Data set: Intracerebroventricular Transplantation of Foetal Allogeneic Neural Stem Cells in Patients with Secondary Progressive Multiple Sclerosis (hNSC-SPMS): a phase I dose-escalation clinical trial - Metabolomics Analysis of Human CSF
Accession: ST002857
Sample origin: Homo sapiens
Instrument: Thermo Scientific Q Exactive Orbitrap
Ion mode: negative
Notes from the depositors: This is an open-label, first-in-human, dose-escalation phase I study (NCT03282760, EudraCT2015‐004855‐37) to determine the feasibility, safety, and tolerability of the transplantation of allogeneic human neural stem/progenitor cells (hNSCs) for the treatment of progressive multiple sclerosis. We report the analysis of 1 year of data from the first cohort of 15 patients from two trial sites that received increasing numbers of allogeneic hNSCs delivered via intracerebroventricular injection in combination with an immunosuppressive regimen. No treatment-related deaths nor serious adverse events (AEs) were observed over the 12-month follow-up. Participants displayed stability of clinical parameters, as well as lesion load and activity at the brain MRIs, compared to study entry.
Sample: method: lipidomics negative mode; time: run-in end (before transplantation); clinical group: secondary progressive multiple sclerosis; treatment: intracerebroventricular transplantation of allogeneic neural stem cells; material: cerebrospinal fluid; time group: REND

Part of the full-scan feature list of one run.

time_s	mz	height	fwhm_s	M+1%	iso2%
209	194.1181	1.0e4	26	-	-
209	182.1180	9.5e3	3	-	-
209	147.0554	1.0e4	11	-	-
209	220.0138	8.3e3	4	-	-
210	395.3896	2.1e4	6	-	-
210	198.1243	1.2e4	13	-	-
210	233.1295	9.8e3	8	-	-
211	593.3735	3.8e4	14	-	-
211	453.2055	1.3e4	3	-	-
211	655.5526	1.1e4	4	-	-
211	579.3579	9.4e3	9	-	-
211	448.0833	9.0e3	4	-	-
211	223.9769	9.9e3	4	-	-
211	222.6783	2.1e4	5	-	-
211	721.1474	1.0e4	3	-	-
211	491.0906	9.5e3	5	-	-
211	525.0784	7.9e3	3	-	-
212	265.1560	9.0e3	4	-	-
212	212.9475	1.3e4	15	-	-
212	184.1337	8.8e3	14	-	-
212	215.1288	8.3e3	4	-	-
213	547.4226	2.9e4	18	-	-
213	273.9788	1.1e4	12	-	-
213	245.1509	9.8e3	5	-	-
213	365.1645	9.3e3	2	-	-
213	285.0268	7.6e3	2	-	-
213	137.0265	1.1e4	14	-	-
213	361.9899	1.0e4	8	-	-
213	376.1852	9.0e3	4	-	-
214	205.9974	9.9e3	9	-	-
214	279.0396	8.8e3	4	-	-
214	157.0610	2.5e4	77	-	-
214	140.0818	9.7e3	3	-	-
214	238.1449	9.6e3	3	-	-
216	247.0138	1.2e4	14	-	-
216	326.1880	1.1e4	5	-	-
216	240.0638	5.0e4	11	-	-
216	645.1310	5.0e4	8	53	64
216	673.0982	3.6e4	9	-	-
216	719.1499	3.2e4	5	38	51
216	250.1449	2.9e4	6	-	-
216	425.0539	2.7e4	9	-	-
216	219.1751	1.7e4	6	-	-
216	656.1590	1.7e4	7	-	-
216	227.1400	1.7e4	59	-	-
216	207.0874	1.5e4	23	-	-
216	227.0289	1.2e4	7	-	-
216	395.0691	1.1e4	4	-	-
216	226.1083	1.1e4	9	-	-
216	779.5183	9.7e3	4	-	-
216	391.0733	1.2e5	9	22	-
216	233.1546	1.0e5	3	-	-
216	595.1012	5.1e4	8	56	42
216	257.2398	4.1e4	20	-	-
216	500.0903	3.6e4	7	48	-
216	191.1072	3.6e4	4	-	-
216	337.2365	3.4e4	18	-	-
216	192.1024	2.0e4	13	-	-
216	301.2540	2.0e4	3	-	-
216	214.1891	1.7e4	17	-	-
216	525.0783	1.7e4	4	-	-
216	187.1333	1.6e4	35	-	-
216	323.2210	1.6e4	14	-	-
216	135.0440	1.4e4	17	-	-
216	143.0815	1.1e4	16	-	-
216	240.1241	1.0e4	6	-	-
216	214.1083	9.4e3	7	-	-
217	150.0010	5.1e4	5	-	-
217	491.0905	1.6e4	11	-	-
217	282.9952	1.5e4	5	-	-
217	413.2224	1.4e4	12	-	-
217	205.1593	1.3e4	49	-	-
217	548.4249	1.3e4	11	-	-
217	253.0754	1.2e4	8	-	-
217	223.1201	1.1e4	3	-	-
217	215.0925	1.1e4	9	-	-
217	131.0702	1.1e4	8	-	-
217	197.1542	9.8e3	4	-	-
217	449.0618	9.0e3	6	-	-
217	571.1120	4.3e4	19	-	-
217	573.1094	3.6e4	6	32	-
217	618.4856	2.8e4	12	-	-
217	596.1233	2.7e4	7	-	-
217	213.1130	1.5e4	21	-	-
217	213.1241	1.4e4	21	-	-
217	127.0865	1.3e4	28	-	-
217	196.0974	1.3e4	65	-	-
217	171.0767	1.3e4	49	-	-
217	223.1085	1.2e4	26	-	-
217	194.0818	9.6e3	6	-	-
218	297.2438	8.4e4	18	23	-
218	241.1809	6.4e4	19	-	-
218	199.1334	6.2e4	14	-	-
218	227.1651	5.7e4	16	-	-
218	669.1199	2.2e4	6	54	-
218	283.2286	2.0e4	14	-	-
218	283.1920	2.0e4	16	-	-
218	229.1442	1.9e4	19	-	-
218	299.2592	1.7e4	72	-	-
218	282.2522	1.5e4	66	-	-
